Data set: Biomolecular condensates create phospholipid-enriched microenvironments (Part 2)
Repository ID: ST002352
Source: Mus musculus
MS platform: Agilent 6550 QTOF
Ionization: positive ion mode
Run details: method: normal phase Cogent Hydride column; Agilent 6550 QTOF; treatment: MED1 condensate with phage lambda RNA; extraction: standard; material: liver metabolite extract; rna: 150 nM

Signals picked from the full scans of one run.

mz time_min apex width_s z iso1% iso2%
391.2 0.57 4.0e4 5 - - -
371.3 0.59 1.2e5 8 - - -
149.0 0.59 6.2e4 19 - - -
691.0 0.59 6.1e4 4 1 28 -
392.3 0.59 4.7e4 5 - - -
136.1 0.59 3.8e4 20 - - -
1007.1 0.59 3.8e4 4 - - -
293.1 0.61 8.0e6 41 1 11 2
317.1 0.61 1.2e6 10 1 12 2
346.0 0.61 4.9e5 8 1 13 3
419.1 0.61 2.7e5 16 1 23 5
650.1 0.61 2.7e5 5 1 25 6
609.1 0.61 2.1e5 16 1 22 -
89.1 0.61 2.1e5 4 - - -
662.1 0.61 1.5e5 5 1 26 -
679.1 0.61 1.3e5 5 1 24 -
638.1 0.61 1.1e5 17 1 26 -
235.1 0.61 8.2e4 23 1 12 -
160.1 0.61 7.7e4 41 - - -
342.0 0.61 7.0e4 11 1 24 -
978.1 0.61 7.0e4 5 1 44 -
129.1 0.61 6.6e4 6 - - -
451.1 0.61 6.6e4 15 1 28 -
331.1 0.61 6.1e4 3 - - -
110.1 0.61 5.6e4 16 - - -
327.3 0.61 5.4e4 11 1 24 -
925.2 0.61 4.9e4 14 1 39 -
271.2 0.61 4.7e4 4 1 27 -
954.1 0.61 4.7e4 14 1 40 -
355.0 0.61 4.0e4 14 - - -
187.1 0.61 3.9e4 5 - - -
966.2 0.61 3.7e4 5 - - -
292.1 0.62 1.8e5 5 - - -
299.3 0.62 5.8e4 4 - - -
325.3 0.62 3.7e4 5 - - -
307.1 0.64 2.9e6 41 1 12 2
269.2 0.64 9.8e4 31 - - -
313.3 0.64 7.6e4 6 - - -
269.2 0.64 6.6e4 6 - - -
313.2 0.64 4.8e4 6 - - -
